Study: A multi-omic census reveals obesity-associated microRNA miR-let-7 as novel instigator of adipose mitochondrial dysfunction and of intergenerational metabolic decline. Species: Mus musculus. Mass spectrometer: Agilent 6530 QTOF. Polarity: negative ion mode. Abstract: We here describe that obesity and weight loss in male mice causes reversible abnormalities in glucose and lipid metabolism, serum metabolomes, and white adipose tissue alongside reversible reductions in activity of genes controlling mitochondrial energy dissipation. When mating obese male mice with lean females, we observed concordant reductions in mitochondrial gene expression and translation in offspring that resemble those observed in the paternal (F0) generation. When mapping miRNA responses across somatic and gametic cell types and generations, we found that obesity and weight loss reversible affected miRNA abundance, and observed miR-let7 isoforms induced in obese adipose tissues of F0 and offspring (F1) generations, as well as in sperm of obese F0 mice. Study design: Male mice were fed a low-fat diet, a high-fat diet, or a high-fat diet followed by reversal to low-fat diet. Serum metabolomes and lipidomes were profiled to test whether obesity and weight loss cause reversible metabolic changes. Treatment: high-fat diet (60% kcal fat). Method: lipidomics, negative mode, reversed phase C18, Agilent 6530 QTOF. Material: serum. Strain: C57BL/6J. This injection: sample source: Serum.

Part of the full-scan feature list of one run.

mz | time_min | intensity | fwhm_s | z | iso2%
142.119 | 13.42 | 1.3e3 | 4 | - | -
363.143 | 13.42 | 1.2e3 | 6 | - | -
169.062 | 13.42 | 1.2e3 | 25 | - | -
337.234 | 13.42 | 1.2e3 | 5 | - | -
551.217 | 13.43 | 2.5e3 | 17 | - | -
225.028 | 13.43 | 1.8e3 | 3 | - | -
241.098 | 13.43 | 1.6e3 | 12 | - | -
282.252 | 13.44 | 1.9e3 | 12 | - | -
352.216 | 13.44 | 1.8e3 | 4 | - | -
384.174 | 13.44 | 1.4e3 | 12 | - | -
827.027 | 13.44 | 1.2e3 | 14 | - | -
978.997 | 13.44 | 1.2e3 | 24 | - | -
612.315 | 13.45 | 1.5e3 | 5 | - | -
568.995 | 13.45 | 1.4e3 | 59 | - | -
745.033 | 13.46 | 1.8e3 | 17 | - | -
217.121 | 13.46 | 1.5e3 | 3 | - | -
423.124 | 13.46 | 1.4e3 | 6 | - | -
239.002 | 13.46 | 1.3e3 | 10 | - | -
319.232 | 13.47 | 1.5e3 | 5 | - | -
422.136 | 13.47 | 1.3e3 | 7 | - | -
359.186 | 13.47 | 1.2e3 | 37 | - | -
465.020 | 13.47 | 1.1e3 | 3 | - | -
221.005 | 13.47 | 1.1e3 | 10 | - | -
100.998 | 13.47 | 2.1e3 | 5 | - | -
341.109 | 13.47 | 1.8e3 | 61 | - | -
117.056 | 13.47 | 1.1e3 | 19 | - | -
253.033 | 13.48 | 2.1e3 | 34 | - | -
179.064 | 13.48 | 1.3e3 | 3 | - | -
212.098 | 13.48 | 1.2e3 | 20 | - | -
856.005 | 13.48 | 1.1e3 | 42 | - | -
447.014 | 13.49 | 3.1e3 | 4 | - | -
693.000 | 13.49 | 2.5e3 | 8 | - | -
881.029 | 13.49 | 1.2e3 | 37 | 1 | -
282.252 | 13.51 | 1.4e3 | 9 | - | -
650.997 | 13.51 | 1.4e3 | 13 | - | -
227.200 | 13.51 | 1.2e3 | 3 | - | -
594.980 | 13.51 | 1.1e3 | 29 | - | -
98.941 | 13.51 | 2.0e3 | 98 | - | -
197.964 | 13.51 | 1.4e3 | 61 | - | -
294.179 | 13.51 | 1.1e3 | 23 | - | -
327.111 | 13.51 | 1.1e3 | 12 | - | -
303.002 | 13.52 | 1.2e3 | 11 | - | -
529.006 | 13.53 | 2.6e3 | 13 | - | -
308.000 | 13.53 | 2.1e3 | 56 | - | -
271.086 | 13.53 | 2.0e3 | 13 | - | -
613.007 | 13.53 | 1.9e3 | 8 | - | -
198.041 | 13.53 | 1.1e3 | 5 | - | -
676.982 | 13.54 | 1.2e3 | 6 | - | -
285.033 | 13.54 | 1.1e3 | 6 | - | -
151.004 | 13.54 | 1.1e3 | 5 | - | -
155.031 | 13.56 | 1.6e3 | 2 | - | -
373.202 | 13.56 | 1.4e3 | 40 | - | -
465.016 | 13.56 | 1.4e3 | 39 | - | -
286.184 | 13.56 | 1.3e3 | 16 | - | -
1183.011 | 13.56 | 1.2e3 | 11 | - | -
374.996 | 13.56 | 1.1e3 | 17 | - | -
241.094 | 13.56 | 1.5e3 | 29 | - | -
102.934 | 13.56 | 1.3e3 | 60 | - | -
547.018 | 13.56 | 1.3e3 | 22 | - | -
322.989 | 13.56 | 1.1e3 | 2 | - | -
370.009 | 13.57 | 1.2e3 | 9 | - | -
977.015 | 13.57 | 1.2e3 | 41 | - | -
480.983 | 13.57 | 1.2e3 | 10 | - | -
687.003 | 13.58 | 2.1e3 | 79 | - | -
217.122 | 13.58 | 1.7e3 | 10 | - | -
1078.999 | 13.58 | 1.2e3 | 3 | - | -
498.021 | 13.58 | 1.2e3 | 26 | - | -
539.002 | 13.59 | 2.2e3 | 12 | - | -
745.031 | 13.59 | 1.6e3 | 10 | - | -
449.013 | 13.59 | 1.3e3 | 6 | - | -
457.000 | 13.60 | 1.8e3 | 35 | - | -
422.993 | 13.60 | 1.4e3 | 39 | - | -
337.233 | 13.60 | 1.2e3 | 16 | - | -
523.332 | 13.60 | 1.1e3 | 16 | - | -
693.007 | 13.61 | 2.3e3 | 11 | - | -
375.175 | 13.61 | 1.5e3 | 4 | - | -
361.118 | 13.61 | 1.1e3 | 5 | - | -
276.996 | 13.61 | 2.1e3 | 2 | - | -
613.014 | 13.61 | 1.8e3 | 37 | - | -
367.030 | 13.61 | 1.3e3 | 8 | - | -
624.974 | 13.61 | 1.2e3 | 14 | - | -
446.982 | 13.62 | 3.3e3 | 7 | - | -
174.002 | 13.62 | 1.2e3 | 15 | - | -
520.968 | 13.63 | 2.3e3 | 34 | - | -
325.184 | 13.63 | 1.6e3 | 118 | - | -
221.000 | 13.63 | 1.5e3 | 9 | - | -
142.117 | 13.63 | 1.3e3 | 8 | - | -
238.999 | 13.63 | 1.2e3 | 4 | - | -
447.031 | 13.65 | 3.2e3 | 7 | - | -
203.035 | 13.65 | 1.3e3 | 5 | - | -
568.997 | 13.65 | 1.3e3 | 8 | - | -
875.024 | 13.65 | 1.1e3 | 11 | - | -
225.025 | 13.66 | 2.2e3 | 38 | - | -
718.019 | 13.66 | 2.0e3 | 12 | - | -
239.004 | 13.66 | 1.3e3 | 8 | - | -
170.008 | 13.66 | 1.1e3 | 26 | - | -
301.011 | 13.66 | 1.2e3 | 4 | - | -
676.994 | 13.66 | 1.1e3 | 10 | - | -
627.214 | 13.66 | 1.1e3 | 7 | - | -
440.998 | 13.67 | 2.2e3 | 15 | - | -
